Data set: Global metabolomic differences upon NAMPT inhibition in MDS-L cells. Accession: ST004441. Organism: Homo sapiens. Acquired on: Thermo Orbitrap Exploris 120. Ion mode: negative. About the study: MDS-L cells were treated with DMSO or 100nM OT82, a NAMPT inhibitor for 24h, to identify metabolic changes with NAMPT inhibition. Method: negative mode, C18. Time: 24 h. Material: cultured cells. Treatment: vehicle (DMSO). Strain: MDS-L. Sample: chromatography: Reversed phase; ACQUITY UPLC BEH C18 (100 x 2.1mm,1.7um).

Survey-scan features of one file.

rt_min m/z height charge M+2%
4.00 238.901 2.9e4 - -
4.00 191.020 3.8e4 - -
4.00 274.872 3.7e4 - -
4.01 95.980 2.8e4 - -
4.01 118.927 1.7e5 - -
4.01 356.846 4.8e4 - -
4.02 154.928 5.9e4 - -
4.02 316.779 3.2e4 - -
4.03 217.854 2.2e5 1 -
4.03 95.025 1.4e5 - -
4.03 214.859 1.1e5 - -
4.03 197.895 5.8e4 - -
4.03 339.796 3.8e4 - -
4.03 257.846 3.0e4 - -
4.04 178.973 1.3e5 - -
4.04 318.802 5.6e4 - -
4.05 340.796 8.1e4 1 45
4.05 83.025 2.2e5 - -
4.05 106.041 1.7e5 - -
4.05 316.890 8.8e4 - -
4.05 337.797 5.9e4 - -
4.05 334.798 4.8e4 - -
4.05 292.837 6.2e4 - -
4.05 338.795 5.6e4 - -
4.06 296.829 4.5e4 - -
4.06 295.831 1.6e5 - -
4.06 296.820 7.3e4 - -
4.07 218.852 5.4e4 - -
4.12 256.846 1.2e5 - -
4.14 98.025 1.3e5 - -
4.14 97.041 5.9e4 - -
4.14 272.820 4.0e4 - -
4.16 121.030 7.4e4 - -
4.16 106.041 2.1e5 - -
4.16 109.041 1.0e5 - -
4.17 201.906 3.2e4 - -
4.22 94.030 2.9e4 - -
4.22 240.947 2.8e4 - -
4.23 96.960 1.2e5 - -
4.23 181.009 9.8e4 - -
4.23 124.002 4.1e4 - -
4.24 121.030 6.8e4 - -
4.25 106.041 1.7e5 1 -
4.25 223.020 4.2e4 - -
4.25 392.938 3.9e4 - -
4.25 386.943 3.0e4 - -
4.26 109.041 1.1e5 - -
4.26 228.932 3.6e4 - -
4.27 84.991 9.0e4 - -
4.27 310.935 4.8e4 - -
4.27 124.040 6.4e4 - -
4.29 94.030 3.1e4 - -
4.30 96.960 1.3e5 - -
4.30 121.030 7.7e4 - -
4.32 89.024 1.2e5 - -
4.33 115.051 1.1e5 - -
4.35 86.025 9.7e4 - -
4.36 113.036 5.6e4 - -
4.37 127.040 3.2e4 - -
4.39 78.959 1.3e5 - -
4.41 95.025 8.1e4 - -
4.41 89.024 1.2e5 - -
4.41 86.025 9.3e4 - -
4.42 127.040 3.2e4 - -
4.42 96.960 1.3e5 - -
4.44 115.051 1.2e5 - -
4.44 78.959 1.2e5 - -
4.45 121.030 8.2e4 - -
4.45 124.040 7.1e4 - -
4.48 78.959 1.2e5 - -
4.49 89.024 1.1e5 - -
4.50 121.030 7.7e4 - -
4.51 89.024 1.1e5 - -
4.51 115.051 1.2e5 - -
4.51 86.025 1.1e5 - -
4.51 94.030 3.3e4 - -
4.52 109.041 1.1e5 - -
4.52 113.036 8.1e4 - -
4.52 127.040 2.8e4 - -
4.53 121.030 7.6e4 - -
4.54 127.040 3.7e4 - -
4.56 127.040 3.5e4 - -
4.57 132.923 7.2e4 - -
4.59 86.025 1.1e5 - -
4.60 120.032 1.1e5 - -
4.60 93.021 1.1e5 - -
4.60 97.041 1.0e5 - -
4.61 89.024 1.1e5 - -
4.61 86.025 1.0e5 - -
4.61 94.030 3.2e4 - -
4.62 121.030 8.2e4 - -
4.63 97.041 1.1e5 - -
4.64 127.040 3.4e4 - -
4.65 93.021 1.1e5 - -
4.68 86.025 1.2e5 - -
4.69 78.959 8.9e4 - -
4.70 85.004 7.9e4 - -
4.70 96.960 1.2e5 - -
4.70 121.030 9.0e4 - -
4.71 86.025 1.1e5 - -
4.71 89.024 1.1e5 - -
4.71 97.041 1.1e5 - -
4.72 96.960 1.2e5 - -
4.72 127.040 3.2e4 - -
4.72 93.021 1.1e5 - -
4.73 121.030 8.1e4 - -
4.74 109.041 9.0e4 - -
4.75 96.960 1.3e5 - -
4.75 94.030 2.9e4 - -
4.78 159.894 8.6e4 - -
4.79 86.025 1.3e5 - -
4.79 85.004 8.7e4 - -
4.79 121.030 8.7e4 - -
4.81 96.960 1.2e5 - -
4.83 120.032 9.6e4 - -
4.85 89.024 1.0e5 - -
4.85 159.894 8.8e4 - -
4.85 121.030 8.5e4 - -
4.85 86.025 1.3e5 - -
4.86 113.036 8.3e4 - -
4.86 121.030 9.6e4 - -
4.86 132.923 8.4e4 - -
4.86 109.041 7.3e4 - -
4.88 93.021 1.0e5 - -
4.89 120.032 1.1e5 - -
4.90 89.024 1.1e5 - -
4.90 132.923 9.0e4 - -
4.91 96.960 1.2e5 - -
4.93 97.041 1.0e5 - -
4.93 94.030 3.1e4 - -
4.94 93.021 1.1e5 - -
4.95 96.960 1.1e5 - -
4.95 89.024 1.1e5 - -
4.95 113.036 8.1e4 - -
4.96 127.040 3.6e4 - -
4.96 86.025 1.2e5 - -
4.96 85.004 8.4e4 - -
4.96 101.061 5.6e4 - -
4.97 93.021 1.2e5 - -
